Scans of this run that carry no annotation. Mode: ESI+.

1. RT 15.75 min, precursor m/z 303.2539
109.099|100%
95.081|81%
105.068|58%
111.115|56%
121.099|50%
123.114|46%
107.085|43%
119.083|42%
91.051|37%
135.114|34%
251.197|34%
93.065|29%
133.099|25%
269.208|18%
147.120|17%
110.100|14%
137.125|14%
125.117|12%
149.127|9%
139.113|9%
97.080|9%
96.083|8%
153.127|8%
112.116|7%
115.068|7%
252.201|6%
161.127|5%
108.091|5%
99.078|5%
124.117|5%
205.198|5%
113.090|5%
134.099|5%
98.103|5%
249.220|4%
165.130|4%

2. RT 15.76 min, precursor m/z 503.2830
500.280|100%
501.285|99%
117.087|94%
467.279|62%
307.230|59%
366.203|45%
483.333|40%
145.045|39%
477.222|36%
96.073|36%
447.253|34%
234.166|34%
292.256|34%
325.098|33%
389.278|33%
288.107|32%
349.099|32%
362.165|32%
269.103|31%
127.024|30%
190.113|30%
109.032|29%
287.070|29%
340.226|29%
414.248|29%
425.113|29%
438.231|29%
464.290|29%
144.096|29%
400.168|29%
311.098|28%
453.267|28%
486.317|28%
107.081|27%
311.204|27%
471.352|27%

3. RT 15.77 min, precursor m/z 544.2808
544.283|100%
542.276|9%
95.082|6%
303.067|6%
325.223|5%
541.310|5%
284.213|4%
273.112|3%
338.335|3%
275.192|3%
368.153|3%
503.148|3%
526.225|3%
119.044|3%
304.175|3%
542.695|3%
342.182|3%
323.173|3%
527.398|3%
408.841|3%
137.046|3%
318.091|3%
394.750|3%
109.094|2%
111.115|2%
267.217|2%
337.266|2%
401.175|2%
436.312|2%
523.246|2%
284.113|2%
525.262|2%
294.892|2%
97.025|2%
440.680|2%
528.202|2%

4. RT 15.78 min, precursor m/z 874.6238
358.281|100%
357.286|72%
376.291|59%
375.281|55%
577.339|53%
575.206|44%
573.378|39%
572.390|35%
556.350|33%
359.309|30%
537.341|24%
319.132|21%
574.369|17%
377.315|17%
574.201|17%
304.256|17%
303.257|16%
545.292|16%
434.115|15%
354.242|15%
538.329|14%
393.309|14%
575.348|13%
342.192|13%
360.286|13%
474.117|13%
590.322|13%
397.113|13%
383.275|12%
539.345|12%
555.339|12%
269.115|12%
394.310|12%
449.873|12%
294.142|12%
273.118|11%

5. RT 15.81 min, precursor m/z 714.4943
714.491|100%
410.280|8%
309.202|3%
411.277|2%
412.232|2%
353.222|1%
427.261|1%
367.223|1%
411.147|1%
414.190|1%
325.231|1%
303.248|1%
429.249|1%
313.237|1%
294.114|1%
310.213|1%
413.252|1%
351.220|1%
413.142|1%
355.255|1%
416.284|1%
425.298|1%
307.215|1%
347.235|1%
288.276|1%
386.237|1%
372.269|1%
397.122|1%

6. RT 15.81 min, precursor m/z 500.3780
117.085|100%
483.357|76%
291.211|50%
367.286|24%
426.316|23%
498.286|22%
281.085|22%
175.127|20%
484.356|20%
121.097|19%
306.241|18%
375.258|16%
133.115|16%
467.275|16%
409.215|15%
318.109|15%
419.246|15%
462.450|15%
319.117|14%
157.113|13%
465.305|13%
498.167|13%
414.211|13%
292.250|12%
377.290|12%
296.102|12%
308.091|12%
413.178|12%
254.086|12%
352.260|12%
358.146|12%
307.179|12%
480.174|12%
486.445|12%
115.079|11%
293.199|11%

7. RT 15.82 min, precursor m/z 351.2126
351.213|100%
349.195|3%
96.043|1%
314.223|1%
305.117|1%
331.254|1%
296.239|1%
93.066|1%
304.104|1%
115.054|1%
105.078|1%
305.235|1%
309.178|1%

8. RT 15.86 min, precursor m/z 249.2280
91.052|100%
105.068|88%
95.080|64%
109.099|60%
119.082|39%
107.086|25%
123.113|22%
135.114|21%
99.077|18%
121.096|18%
97.062|17%
133.103|17%
117.063|14%
130.042|12%
110.104|10%
147.114|9%
111.086|9%
112.045|8%
120.087|8%
96.081|8%
106.063|8%
103.050|7%
126.101|6%
113.088|6%
113.010|6%
115.051|6%
129.071|5%
175.156|5%
124.128|5%
150.141|5%
93.067|5%
149.187|5%
141.117|5%
161.129|4%
165.161|4%
92.061|4%

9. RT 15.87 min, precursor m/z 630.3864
325.234|100%
326.237|37%
373.271|23%
355.261|22%
327.238|8%
374.279|7%
356.266|6%

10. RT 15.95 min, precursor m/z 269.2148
95.081|100%
109.100|65%
105.070|57%
121.099|56%
107.081|47%
91.051|30%
111.112|26%
93.068|22%
119.086|21%
97.060|20%
123.110|20%
149.128|18%
96.082|14%
135.122|12%
92.055|11%
108.093|11%
153.089|9%
106.071|8%
125.087|8%
117.070|7%
113.072|7%
110.100|6%
150.136|6%
165.142|5%
122.105|5%
175.139|5%
129.071|5%
167.138|5%
176.146|5%
98.104|4%
269.211|4%
101.093|4%
143.120|4%
173.144|4%
99.065|4%
131.091|4%

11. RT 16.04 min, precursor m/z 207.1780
125.004|100%
119.075|58%
97.007|42%
103.054|40%
107.088|34%
178.040|32%
109.107|30%
95.085|29%
105.060|28%
117.069|27%
118.077|26%
109.054|21%
123.124|20%
137.088|20%
121.069|20%
91.053|18%
92.051|17%
106.069|17%
148.035|17%
104.042|16%
98.008|16%
108.083|15%
123.986|15%
166.030|15%
120.040|10%
132.042|10%
105.879|9%
93.018|8%
120.108|8%
116.993|5%
110.144|5%

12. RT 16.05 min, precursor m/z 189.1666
115.050|100%
105.069|89%
99.022|79%
107.105|77%
109.889|47%
93.066|46%
102.045|46%
91.048|43%
116.060|38%
133.102|36%
119.082|33%
114.984|26%
106.068|24%

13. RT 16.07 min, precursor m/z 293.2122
274.183|100%
95.081|66%
105.070|64%
273.196|46%
137.085|42%
110.993|38%
103.059|34%
169.137|34%
277.222|34%
97.056|33%
109.109|31%
131.079|29%
266.074|29%
291.221|29%
110.059|28%
275.119|24%
104.045|21%
255.197|21%
107.047|18%
107.089|18%
137.176|17%
262.951|15%
124.011|13%
96.912|12%
106.999|11%
247.089|8%
97.867|7%
111.102|7%
119.066|7%

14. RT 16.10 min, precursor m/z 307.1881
307.187|100%
291.196|3%
95.077|3%
305.214|2%
105.065|2%
120.045|2%
107.049|2%
273.189|2%
119.073|2%
287.217|1%
96.054|1%
111.075|1%
104.049|1%
137.080|1%
125.094|1%
271.133|1%
91.044|1%
305.073|1%
133.098|1%
289.188|1%
274.044|1%
152.063|1%
107.106|1%
103.052|1%
130.048|1%
109.069|1%
262.075|1%
108.081|1%
280.080|1%
270.212|1%
135.085|1%

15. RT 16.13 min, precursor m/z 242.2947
95.083|100%
109.097|91%
91.046|35%
105.075|29%
92.054|25%
97.095|24%
106.074|22%
107.093|20%
123.101|17%
103.051|17%
129.082|16%
113.053|16%
189.159|15%
108.042|13%
132.083|12%
126.119|12%
143.068|12%
180.076|12%
99.007|11%
130.172|9%
119.071|8%
130.057|8%
133.074|8%
95.019|7%
110.080|4%

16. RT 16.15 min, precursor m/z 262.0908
126.035|100%
262.092|51%
99.024|21%
127.040|9%
97.007|6%
113.030|6%
101.016|5%

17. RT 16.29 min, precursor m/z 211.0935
115.053|100%
140.049|31%
116.054|16%
169.077|12%
141.054|8%
168.070|7%
139.052|6%
142.063|6%
211.092|5%
167.063|4%
113.037|3%

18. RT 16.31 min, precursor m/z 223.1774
95.082|100%
119.089|89%
93.069|87%
107.082|82%
105.065|70%
121.093|65%
97.061|61%
147.111|44%
117.066|42%
129.070|35%
126.033|33%
100.045|33%
131.088|30%
161.136|30%
163.050|29%
115.048|27%
120.066|25%
111.074|22%
132.078|19%
109.118|18%
125.091|17%
107.025|14%
110.957|12%

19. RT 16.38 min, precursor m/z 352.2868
350.204|100%
273.221|35%
319.677|35%
105.069|32%
132.110|32%
106.065|27%
283.143|25%
304.007|24%
103.057|22%
306.258|21%
112.033|20%
279.243|20%
110.105|19%
307.040|18%
322.143|18%
95.076|18%
337.189|17%
259.235|16%
335.225|14%
307.272|14%
349.352|14%
192.975|13%
267.102|12%
295.072|12%
311.939|12%
333.215|10%
260.848|9%
334.268|8%
336.865|7%

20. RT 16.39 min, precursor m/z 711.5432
410.285|100%
303.251|42%
411.291|25%
267.228|20%
304.251|11%
285.239|8%
297.203|8%
111.115|6%
109.101|5%
283.223|4%
268.236|4%
265.210|3%
409.271|3%

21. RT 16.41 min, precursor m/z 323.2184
323.217|100%
321.207|2%
305.214|2%
131.048|1%
107.082|1%
111.113|1%
103.049|1%
106.065|1%
278.127|1%
110.054|1%
105.061|1%
306.210|1%
96.037|1%
289.186|1%
95.073|1%
307.110|1%
96.084|1%
123.036|1%
269.225|1%
303.189|1%

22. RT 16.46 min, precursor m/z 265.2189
95.084|100%
105.069|80%
107.083|71%
109.100|56%
121.099|48%
123.110|46%
91.050|41%
119.081|36%
93.065|27%
111.113|25%
97.068|21%
137.130|19%
133.104|18%
161.129|13%
92.056|12%
263.181|10%
138.106|9%
149.126|9%
147.112|8%
110.102|8%
113.097|8%
96.083|7%
99.071|7%
117.068|7%
100.070|6%
135.110|6%
98.075|6%
112.128|6%
170.109|6%
151.162|6%
116.051|5%
154.094|5%
108.083|5%
126.099|5%
231.238|5%
122.100|5%

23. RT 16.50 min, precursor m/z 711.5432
303.254|100%
267.232|67%
285.241|33%
304.256|23%
111.114|22%
355.262|19%
109.100|18%
268.234|18%
95.082|13%
97.094|10%
135.116|10%
133.100|9%
121.099|9%
283.228|9%
125.122|8%
123.111|8%
265.216|8%
107.084|8%
373.272|8%
286.241|7%
119.085|7%
149.133|6%
147.115|6%
249.222|6%
356.267|5%
105.068|5%
153.126|4%
175.149|4%
139.117|4%
301.235|4%
161.133|4%

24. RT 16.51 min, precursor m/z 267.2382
105.066|100%
95.083|100%
91.051|76%
109.099|58%
119.083|53%
111.107|29%
107.087|25%
96.084|23%
97.098|21%
147.114|18%
103.049|18%
97.064|17%
110.091|17%
135.121|16%
121.100|15%
249.097|15%
161.127|14%
122.099|12%
140.051|12%
93.064|11%
94.073|9%
133.092|9%
99.050|7%
110.965|7%
136.112|7%
223.071|7%
80.023|6%
265.186|6%
153.122|6%
83.080|6%
151.123|6%
175.137|5%
98.063|5%
154.067|5%
167.136|5%
106.068|5%

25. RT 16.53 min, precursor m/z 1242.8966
834.609|100%
373.274|82%
835.612|58%
426.322|57%
355.264|41%
817.582|33%
374.277|25%
836.615|20%
818.585|19%
427.325|18%
356.266|12%
391.285|11%
799.573|5%
819.591|5%
837.616|4%
375.280|4%

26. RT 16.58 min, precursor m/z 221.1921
107.084|100%
91.050|87%
95.086|72%
119.077|67%
123.113|62%
94.092|40%
97.069|40%
122.102|37%
106.079|35%
112.123|33%
109.095|28%
164.204|28%
96.067|16%
90.974|12%
136.099|8%

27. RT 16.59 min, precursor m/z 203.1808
91.050|100%
95.090|76%
121.097|70%
117.069|60%
105.066|53%
103.045|52%
107.088|50%
109.096|41%
93.056|36%
136.118|31%
161.127|31%
120.078|21%
109.017|9%

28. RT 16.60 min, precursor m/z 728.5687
426.322|100%
355.263|83%
303.253|76%
373.275|38%
427.322|29%
356.266|23%
304.256|16%
267.232|13%
285.240|10%
374.274|10%
391.287|9%
283.226|7%
301.237|6%
111.114|5%
337.254|4%
428.328|4%
109.101|4%
265.216|4%
320.275|4%
323.216|4%
319.239|3%
147.116|3%
121.099|3%

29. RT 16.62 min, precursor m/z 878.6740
863.647|100%
382.319|96%
381.315|85%
862.649|85%
471.386|80%
470.375|63%
418.345|56%
364.310|50%
400.329|47%
355.259|38%
356.263|38%
383.322|37%
417.337|31%
401.331|30%
363.297|29%
472.394|28%
374.276|27%
399.319|26%
864.658|26%
454.363|25%
373.275|22%
475.338|19%
426.339|18%
419.341|18%
428.326|17%
357.266|15%
453.346|14%
365.312|14%
272.213|12%
455.363|12%
845.632|11%
826.637|10%
271.230|9%
427.322|9%
375.289|9%
110.100|9%

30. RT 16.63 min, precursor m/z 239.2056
97.059|100%
128.070|62%
105.074|47%
91.049|43%
147.090|35%
121.092|33%
108.036|32%
113.099|29%
109.105|28%
119.086|28%
115.077|27%
118.051|27%
95.076|23%
168.084|22%

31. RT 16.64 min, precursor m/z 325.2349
325.233|100%
323.217|76%
291.188|6%
273.179|5%
309.197|3%
95.076|3%
279.196|2%

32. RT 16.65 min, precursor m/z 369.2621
369.259|100%
367.248|14%
297.209|3%
355.261|2%
325.281|1%
101.057|1%
349.194|1%
119.078|1%
293.221|1%
289.136|1%
122.103|1%
303.155|1%
352.200|1%
121.028|1%
112.055|1%
315.187|1%
127.074|1%
235.171|1%
356.202|1%
116.065|1%
352.303|1%
117.063|1%
132.103|1%
335.182|1%
95.039|1%

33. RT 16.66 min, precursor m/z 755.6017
303.251|100%
417.332|92%
381.315|86%
329.255|53%
426.318|50%
399.326|46%
363.302|41%
285.243|39%
382.315|32%
109.102|30%
355.269|29%
267.241|28%
311.245|28%
418.335|27%
400.325|25%
351.219|24%
330.260|21%
453.364|17%
453.200|15%
304.267|13%
364.300|12%
427.316|12%
401.336|12%
348.271|12%
133.099|11%
111.114|11%
410.248|11%
349.193|11%
268.231|10%
95.083|9%
373.267|9%
408.263|9%
457.295|9%
411.278|9%
451.339|9%
293.241|8%

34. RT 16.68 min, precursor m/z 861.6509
454.322|100%
399.325|57%
439.249|55%
455.291|54%
410.287|53%
418.331|51%
444.264|48%
109.098|44%
355.279|44%
400.327|41%
454.157|40%
381.331|39%
363.304|36%
427.321|36%
453.242|35%
456.169|34%
341.303|31%
121.062|30%
293.242|30%
442.269|28%
263.134|27%
339.121|26%
151.083|25%
456.311|24%
483.239|24%
436.355|23%
458.279|22%
343.218|21%
391.270|21%
417.332|21%
515.226|21%
271.221|21%
536.129|21%
561.310|20%
827.599|20%
438.179|20%

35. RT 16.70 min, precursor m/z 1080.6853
672.393|100%
357.278|68%
673.397|41%
655.368|22%
677.347|20%
358.280|14%
674.403|12%
656.367|9%
101.019|7%
339.266|6%
263.073|5%
375.293|3%
119.032|3%

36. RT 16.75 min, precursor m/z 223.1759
91.050|100%
107.082|91%
105.067|53%
97.062|51%
109.093|41%
95.080|38%
133.098|29%
117.065|22%
123.115|22%
134.098|19%
119.075|19%
93.062|18%
96.089|16%
151.102|16%
113.056|15%
127.108|14%
102.051|14%
115.055|13%
122.110|11%
137.085|11%
103.050|10%
131.097|8%
100.122|7%
99.075|6%
104.050|4%

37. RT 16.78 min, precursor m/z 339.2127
339.214|100%
279.190|13%
265.216|8%
280.189|7%
111.076|4%
105.083|4%
278.239|3%
254.094|3%
337.243|3%
266.203|3%
281.110|3%
291.222|3%
101.065|3%
108.050|3%
91.053|3%
143.071|2%
287.066|2%
113.064|2%
121.067|2%
167.094|2%
109.103|2%
162.093|2%
142.059|2%
119.076|2%
151.102|2%
286.128|2%
311.117|2%
120.056|2%
263.868|2%
277.179|2%
320.195|2%
322.254|2%
214.849|2%
273.230|2%
302.220|2%
95.080|1%

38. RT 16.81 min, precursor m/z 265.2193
95.080|100%
109.103|82%
105.067|49%
107.086|47%
91.049|44%
93.066|29%
135.116|26%
121.103|21%
110.106|15%
119.084|12%
97.064|11%
123.114|8%
117.069|7%
111.071|6%
129.067|6%
96.084|5%
116.135|5%
131.084|5%
137.053|5%
112.033|4%
99.075|4%
98.066|4%
151.121|4%
132.088|4%
165.165|4%
92.059|4%
153.130|4%
137.142|4%
127.129|3%
103.049|3%
133.113|3%
147.166|3%
149.126|3%
94.069|3%
100.084|3%
116.072|3%

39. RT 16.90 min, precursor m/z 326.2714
324.220|100%
275.200|23%
291.189|18%
309.252|13%
107.080|11%
323.208|8%
251.142|6%
273.171|5%
104.070|5%
111.094|5%
114.058|4%
86.058|4%
225.120|4%
265.111|4%
307.196|4%
311.217|4%
105.068|4%
278.133|4%
312.052|4%
130.055|4%
267.085|4%
268.163|4%
292.212|4%
298.342|3%

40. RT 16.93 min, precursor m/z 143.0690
113.030|100%
112.028|37%
127.034|25%
63.000|13%

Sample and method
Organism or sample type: Bacteria (unidentified marine isolate)
Acquired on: micrOTOF-Q II
Material: bacterial culture extract
Medium: A1 liquid medium
Insecticidal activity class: C
Extract: ethyl acetate
Method: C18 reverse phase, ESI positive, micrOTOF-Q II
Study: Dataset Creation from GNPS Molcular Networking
